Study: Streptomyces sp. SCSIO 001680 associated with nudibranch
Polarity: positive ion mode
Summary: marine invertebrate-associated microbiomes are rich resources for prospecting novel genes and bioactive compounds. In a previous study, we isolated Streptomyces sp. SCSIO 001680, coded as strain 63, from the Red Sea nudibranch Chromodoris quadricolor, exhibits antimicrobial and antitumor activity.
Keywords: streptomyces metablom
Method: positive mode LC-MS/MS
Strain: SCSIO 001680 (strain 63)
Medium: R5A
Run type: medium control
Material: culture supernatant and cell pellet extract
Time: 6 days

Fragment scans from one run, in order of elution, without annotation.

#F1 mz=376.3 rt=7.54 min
125.1 (4); 191.2 (2); 209.2 (18); 218.2 (8); 275.2 (10); 292.2 (20); 302.2 (17); 376.3 (100)

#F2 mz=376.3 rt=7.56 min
125.1 (4); 209.2 (18); 218.2 (9); 275.2 (9); 292.2 (19); 302.2 (15); 376.3 (100)

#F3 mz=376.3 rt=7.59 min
125.1 (4); 191.2 (2); 209.2 (18); 218.2 (8); 275.2 (10); 292.2 (18); 302.2 (15); 376.3 (100)

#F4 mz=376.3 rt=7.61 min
125.1 (4); 209.2 (17); 218.2 (9); 275.2 (10); 292.2 (19); 302.2 (15); 376.3 (100)

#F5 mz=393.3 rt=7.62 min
209.2 (7); 292.2 (14); 302.2 (18); 376.3 (100)

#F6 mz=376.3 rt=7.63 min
125.1 (4); 191.2 (2); 209.2 (17); 218.2 (8); 275.2 (9); 292.2 (19); 302.2 (16); 376.3 (100)

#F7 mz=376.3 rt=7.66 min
125.1 (4); 191.2 (2); 209.2 (17); 218.2 (8); 275.2 (10); 292.2 (19); 302.2 (16); 343.2 (1); 376.3 (100)

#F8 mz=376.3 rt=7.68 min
125.1 (4); 191.2 (2); 209.2 (18); 218.2 (9); 275.2 (10); 292.2 (20); 302.2 (17); 376.3 (100)

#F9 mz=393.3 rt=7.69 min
209.2 (8); 292.2 (14); 302.2 (17); 376.3 (100)

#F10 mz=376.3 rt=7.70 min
125.1 (3); 191.2 (2); 209.2 (17); 218.2 (9); 275.2 (9); 292.2 (19); 302.2 (16); 376.3 (100)

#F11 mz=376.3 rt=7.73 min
125.1 (3); 191.2 (2); 209.2 (18); 218.2 (9); 275.2 (10); 292.2 (20); 302.2 (16); 376.3 (100)

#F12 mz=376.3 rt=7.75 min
125.1 (4); 191.2 (2); 209.2 (17); 218.2 (8); 275.2 (9); 292.2 (21); 302.2 (17); 376.3 (100)

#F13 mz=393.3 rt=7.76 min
209.2 (8); 292.2 (13); 302.2 (15); 376.3 (100)

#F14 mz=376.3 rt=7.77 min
108.1 (1); 125.1 (4); 209.2 (18); 218.2 (9); 275.2 (11); 292.2 (21); 302.2 (17); 376.3 (100)

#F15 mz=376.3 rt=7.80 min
125.1 (4); 209.2 (17); 218.2 (8); 275.2 (10); 292.2 (20); 302.2 (16); 376.3 (100)

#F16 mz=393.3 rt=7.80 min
209.2 (8); 292.2 (14); 302.2 (17); 376.3 (100)

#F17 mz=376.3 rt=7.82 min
125.1 (4); 191.2 (2); 209.2 (17); 218.2 (9); 275.2 (10); 292.2 (19); 302.2 (17); 376.3 (100)

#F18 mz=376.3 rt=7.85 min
125.1 (4); 191.2 (2); 209.2 (19); 218.2 (8); 275.2 (11); 292.2 (20); 302.2 (16); 376.3 (100)

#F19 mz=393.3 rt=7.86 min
209.2 (9); 292.2 (12); 302.2 (17); 376.3 (100)

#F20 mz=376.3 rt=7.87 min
125.1 (4); 191.2 (2); 209.2 (16); 218.2 (8); 275.2 (10); 292.2 (20); 302.2 (16); 358.3 (1); 376.3 (100)

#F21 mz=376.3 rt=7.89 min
125.1 (3); 209.2 (16); 218.2 (8); 275.2 (10); 292.2 (19); 302.2 (16); 376.3 (100)

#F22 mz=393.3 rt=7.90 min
209.2 (7); 218.2 (4); 292.2 (13); 302.2 (15); 376.3 (100)

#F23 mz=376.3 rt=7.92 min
125.1 (3); 191.2 (2); 209.2 (16); 218.2 (8); 275.2 (10); 292.2 (19); 302.2 (16); 376.3 (100)

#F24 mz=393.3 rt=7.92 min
209.2 (7); 292.2 (14); 302.2 (16); 376.3 (100)

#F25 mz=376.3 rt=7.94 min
125.1 (4); 191.2 (2); 209.2 (17); 210.2 (2); 218.2 (9); 275.2 (10); 292.2 (19); 302.2 (16); 343.2 (1); 376.3 (100)

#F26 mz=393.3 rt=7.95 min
209.2 (9); 292.2 (15); 302.2 (16); 376.3 (100)

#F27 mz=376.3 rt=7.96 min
125.1 (3); 191.2 (2); 209.2 (16); 218.2 (8); 275.2 (10); 292.2 (18); 302.2 (16); 376.3 (100)

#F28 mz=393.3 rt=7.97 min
209.2 (8); 218.2 (3); 292.2 (13); 302.2 (16); 376.3 (100)

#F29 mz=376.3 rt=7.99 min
126.1 (3); 191.2 (2); 209.2 (16); 210.2 (2); 218.2 (8); 275.2 (10); 292.2 (19); 302.2 (16); 376.3 (100)

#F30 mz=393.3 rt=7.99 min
209.2 (8); 292.2 (14); 302.2 (19); 376.3 (100)

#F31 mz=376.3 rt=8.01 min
125.1 (3); 191.2 (2); 209.2 (16); 218.2 (8); 275.2 (9); 292.2 (19); 302.2 (16); 376.3 (100)

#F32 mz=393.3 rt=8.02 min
209.2 (6); 292.2 (12); 302.2 (16); 376.3 (100)

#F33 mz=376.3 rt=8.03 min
125.1 (3); 191.2 (2); 209.2 (17); 218.2 (8); 275.2 (10); 292.2 (19); 302.2 (16); 376.3 (100)

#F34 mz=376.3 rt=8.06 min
125.1 (3); 191.2 (1); 209.2 (16); 218.2 (8); 275.2 (9); 292.2 (18); 302.2 (14); 358.3 (1); 376.3 (100)

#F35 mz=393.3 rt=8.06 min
209.2 (7); 292.2 (12); 302.2 (17); 376.3 (100)

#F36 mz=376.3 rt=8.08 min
125.1 (3); 191.2 (2); 209.2 (15); 210.2 (2); 218.2 (8); 275.2 (9); 292.2 (18); 302.2 (15); 358.3 (1); 376.3 (100)

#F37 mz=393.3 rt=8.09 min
209.2 (7); 292.2 (12); 302.2 (16); 376.3 (100)

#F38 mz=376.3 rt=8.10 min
125.1 (4); 191.2 (1); 209.2 (16); 210.2 (2); 218.2 (8); 275.2 (9); 292.2 (18); 302.2 (15); 376.3 (100)

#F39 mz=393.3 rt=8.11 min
209.2 (7); 292.2 (15); 302.2 (16); 376.3 (100)

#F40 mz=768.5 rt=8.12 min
376.3 (94); 393.3 (33); 398.3 (100); 582.9 (5)

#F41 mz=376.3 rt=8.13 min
125.1 (3); 191.2 (2); 209.2 (15); 218.2 (7); 275.2 (8); 292.2 (18); 302.2 (15); 343.2 (1); 376.3 (100)

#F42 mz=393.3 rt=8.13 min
209.2 (9); 292.2 (13); 302.2 (16); 376.3 (100)

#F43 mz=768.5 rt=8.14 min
376.3 (100); 393.3 (34); 398.3 (96); 582.9 (5)

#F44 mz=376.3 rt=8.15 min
125.1 (3); 191.2 (2); 209.2 (16); 218.2 (8); 275.2 (9); 292.2 (18); 302.2 (16); 358.3 (1); 376.3 (100)

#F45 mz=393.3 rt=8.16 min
209.2 (8); 292.2 (15); 302.2 (15); 376.3 (100)

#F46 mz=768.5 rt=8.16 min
376.3 (99); 393.3 (34); 398.3 (100); 582.9 (4)

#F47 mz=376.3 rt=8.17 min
125.1 (3); 191.2 (2); 209.2 (15); 210.2 (2); 218.2 (8); 275.2 (9); 292.2 (18); 302.2 (15); 358.3 (1); 376.3 (100)

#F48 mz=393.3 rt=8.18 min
209.2 (8); 218.2 (3); 292.2 (14); 302.2 (17); 376.3 (100)

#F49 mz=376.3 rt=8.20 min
125.1 (3); 191.2 (2); 209.2 (14); 218.2 (7); 275.2 (8); 292.2 (17); 302.2 (14); 358.3 (1); 376.3 (100)

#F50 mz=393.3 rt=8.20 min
209.2 (8); 292.2 (14); 302.2 (16); 376.3 (100)

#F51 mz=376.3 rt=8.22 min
125.1 (3); 191.2 (1); 209.2 (14); 210.2 (2); 218.2 (7); 275.2 (8); 292.2 (17); 302.2 (15); 376.3 (100); 376.5 (1)

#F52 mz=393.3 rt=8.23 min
209.2 (8); 292.2 (13); 302.2 (16); 376.3 (100)

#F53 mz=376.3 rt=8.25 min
125.1 (3); 209.2 (16); 210.2 (2); 218.2 (8); 275.2 (10); 292.2 (19); 293.2 (8); 302.2 (16); 303.2 (3); 376.3 (100)

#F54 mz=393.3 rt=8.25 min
125.1 (1); 209.2 (8); 218.2 (2); 292.2 (13); 302.2 (18); 376.3 (100)

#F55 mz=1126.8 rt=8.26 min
376.3 (100); 376.5 (1); 377.3 (24); 378.3 (3); 394.3 (2); 751.5 (22); 752.5 (10)

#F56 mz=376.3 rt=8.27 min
125.1 (4); 191.2 (2); 209.2 (18); 218.2 (9); 275.2 (11); 292.2 (23); 293.2 (10); 302.2 (19); 303.2 (4); 376.3 (100)

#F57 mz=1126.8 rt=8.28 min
376.3 (100); 376.5 (1); 377.3 (22); 394.3 (2); 751.5 (19)

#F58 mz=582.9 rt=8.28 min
210.1 (4); 395.2 (100); 404.2 (41); 582.9 (65)

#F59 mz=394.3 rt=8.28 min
207.6 (5); 216.6 (10); 218.2 (4); 275.2 (11); 292.2 (15); 302.2 (25); 376.3 (100)

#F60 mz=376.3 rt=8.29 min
125.1 (3); 191.2 (2); 209.2 (16); 210.2 (2); 218.2 (8); 275.2 (9); 292.2 (18); 302.2 (15); 376.3 (100); 376.5 (1)

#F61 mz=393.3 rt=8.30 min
209.2 (10); 292.2 (14); 302.2 (15); 376.3 (100)

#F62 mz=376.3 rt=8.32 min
125.1 (3); 191.2 (2); 209.2 (16); 218.2 (8); 275.2 (9); 292.2 (18); 302.2 (15); 358.3 (1); 376.3 (100)

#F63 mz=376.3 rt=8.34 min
126.1 (4); 191.2 (2); 209.2 (19); 218.2 (9); 275.2 (10); 292.2 (20); 302.2 (16); 376.3 (100)

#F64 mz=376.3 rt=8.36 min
125.1 (4); 209.2 (20); 218.2 (10); 275.2 (11); 292.2 (20); 302.2 (17); 376.3 (100)

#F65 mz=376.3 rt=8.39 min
126.1 (4); 209.2 (17); 218.2 (8); 275.2 (8); 292.2 (19); 302.2 (16); 376.3 (100)

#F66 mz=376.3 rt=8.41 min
125.1 (3); 209.2 (15); 292.2 (18); 302.2 (14); 376.3 (100)

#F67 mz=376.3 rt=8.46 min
125.1 (5); 209.2 (13); 292.2 (15); 376.3 (100)

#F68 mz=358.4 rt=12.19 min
70.2 (4); 88.2 (14); 106.2 (10); 340.4 (9); 358.4 (100)

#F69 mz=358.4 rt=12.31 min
70.2 (4); 88.2 (12); 106.2 (11); 358.4 (100)

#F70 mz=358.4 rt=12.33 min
70.2 (4); 88.2 (15); 106.2 (11); 340.4 (9); 358.4 (100)

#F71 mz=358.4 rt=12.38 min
70.2 (4); 88.2 (13); 106.2 (11); 340.4 (7); 358.4 (100)

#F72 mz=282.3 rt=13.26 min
69.2 (7); 83.2 (15); 95.2 (10); 97.2 (14); 109.2 (6); 114.2 (9); 135.2 (8); 149.2 (5); 265.3 (23); 282.3 (100)

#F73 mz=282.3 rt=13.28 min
69.2 (9); 83.2 (21); 95.2 (13); 97.2 (14); 111.2 (8); 123.2 (5); 135.2 (6); 282.3 (100)

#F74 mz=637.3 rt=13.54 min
83.1 (4); 147.2 (21); 163.1 (4); 239.1 (11); 337.0 (69); 393.1 (48); 525.2 (21); 581.2 (25); 637.3 (100)

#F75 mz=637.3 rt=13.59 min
83.1 (7); 147.2 (25); 189.2 (5); 239.1 (12); 337.0 (83); 393.1 (63); 469.1 (9); 525.2 (23); 581.2 (29); 637.3 (100)

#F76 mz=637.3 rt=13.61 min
83.1 (6); 147.2 (25); 163.1 (5); 239.1 (14); 337.0 (88); 393.1 (60); 469.1 (11); 525.2 (25); 581.2 (32); 637.3 (100)

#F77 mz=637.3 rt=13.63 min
83.1 (7); 147.2 (24); 163.1 (5); 239.1 (13); 337.0 (84); 393.1 (64); 469.1 (11); 525.2 (24); 581.2 (31); 637.3 (100)

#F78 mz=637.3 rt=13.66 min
83.1 (6); 147.2 (25); 239.1 (13); 295.1 (5); 337.0 (86); 393.1 (61); 469.1 (10); 525.2 (23); 581.2 (29); 637.3 (100)

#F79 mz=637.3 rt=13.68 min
83.1 (5); 147.2 (26); 239.1 (14); 295.1 (5); 337.0 (82); 393.1 (62); 469.1 (10); 525.2 (22); 581.2 (29); 637.3 (100)

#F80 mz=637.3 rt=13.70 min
83.1 (5); 147.2 (20); 239.1 (12); 337.0 (82); 338.0 (9); 393.1 (60); 469.1 (11); 525.2 (24); 581.2 (33); 637.3 (100)

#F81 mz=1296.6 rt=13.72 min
637.3 (7); 659.3 (100); 660.3 (37); 977.9 (18); 1293.1 (5); 1296.6 (51)

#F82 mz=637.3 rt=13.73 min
83.1 (6); 147.2 (24); 239.1 (13); 295.1 (5); 337.0 (87); 393.1 (62); 469.1 (10); 525.2 (24); 581.2 (31); 637.3 (100)

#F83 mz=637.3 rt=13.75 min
83.1 (6); 147.2 (27); 163.1 (5); 239.1 (13); 337.0 (84); 393.1 (58); 525.2 (19); 581.2 (30); 637.3 (100)

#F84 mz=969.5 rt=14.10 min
889.5 (5); 907.5 (100); 925.5 (15); 969.5 (80)

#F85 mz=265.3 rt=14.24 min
79.1 (5); 83.1 (10); 93.2 (6); 97.1 (20); 111.2 (8); 265.3 (100)

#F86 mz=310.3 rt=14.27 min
69.2 (6); 83.2 (11); 95.2 (10); 97.2 (12); 114.2 (7); 135.2 (6); 149.2 (4); 275.3 (12); 293.3 (18); 310.3 (100)

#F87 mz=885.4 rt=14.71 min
91.1 (16); 119.2 (100); 377.1 (9); 495.1 (4); 571.2 (4); 649.2 (7); 689.2 (9); 767.3 (6); 807.3 (4); 885.4 (63)

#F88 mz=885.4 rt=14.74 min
91.1 (17); 119.2 (100); 377.1 (11); 455.1 (6); 495.1 (6); 649.2 (8); 689.2 (10); 767.3 (6); 807.3 (6); 885.4 (67)

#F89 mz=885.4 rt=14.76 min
91.1 (19); 119.2 (100); 120.2 (9); 377.1 (13); 455.1 (7); 495.1 (7); 649.2 (11); 689.2 (12); 767.3 (7); 885.4 (75)

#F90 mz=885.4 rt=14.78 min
91.1 (19); 119.2 (100); 120.2 (10); 377.1 (14); 455.1 (7); 495.1 (8); 649.2 (11); 689.2 (13); 767.3 (7); 885.4 (72)

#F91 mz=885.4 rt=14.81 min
91.1 (18); 119.2 (100); 120.2 (9); 377.1 (13); 455.1 (8); 571.2 (7); 649.2 (11); 689.2 (13); 767.3 (7); 885.4 (73)

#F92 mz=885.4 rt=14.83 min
91.1 (19); 119.2 (100); 120.2 (10); 377.1 (14); 455.1 (8); 495.1 (8); 649.2 (11); 689.2 (12); 767.3 (7); 885.4 (70)

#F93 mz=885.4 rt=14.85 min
91.1 (18); 119.2 (100); 120.2 (9); 377.1 (13); 455.1 (7); 495.1 (7); 649.2 (9); 689.2 (12); 767.3 (7); 885.4 (67)

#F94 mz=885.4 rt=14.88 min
91.1 (19); 119.2 (100); 377.1 (11); 455.1 (6); 495.1 (5); 649.2 (9); 689.2 (9); 767.3 (6); 807.3 (5); 885.4 (68)

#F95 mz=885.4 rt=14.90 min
91.1 (16); 119.2 (100); 377.1 (9); 455.1 (5); 649.2 (8); 689.2 (12); 767.3 (7); 807.3 (6); 885.4 (83)

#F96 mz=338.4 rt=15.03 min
69.2 (4); 83.2 (10); 95.2 (7); 97.2 (10); 107.2 (5); 114.2 (6); 135.2 (4); 303.3 (10); 321.3 (22); 338.4 (100)

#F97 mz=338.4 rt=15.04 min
69.2 (6); 81.2 (6); 83.2 (11); 95.2 (7); 97.2 (12); 100.2 (6); 121.2 (5); 303.3 (9); 321.3 (19); 338.4 (100)

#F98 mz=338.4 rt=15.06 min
69.2 (6); 81.2 (5); 83.2 (12); 95.2 (8); 97.2 (11); 100.2 (6); 114.2 (5); 303.3 (10); 321.3 (23); 338.4 (100)

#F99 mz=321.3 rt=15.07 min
69.2 (5); 81.2 (13); 95.2 (15); 109.2 (10); 303.3 (12); 321.3 (100)

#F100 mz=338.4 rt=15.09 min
69.2 (6); 81.2 (6); 83.2 (12); 95.2 (8); 97.2 (11); 100.2 (6); 114.2 (5); 303.3 (10); 321.3 (24); 338.4 (100)
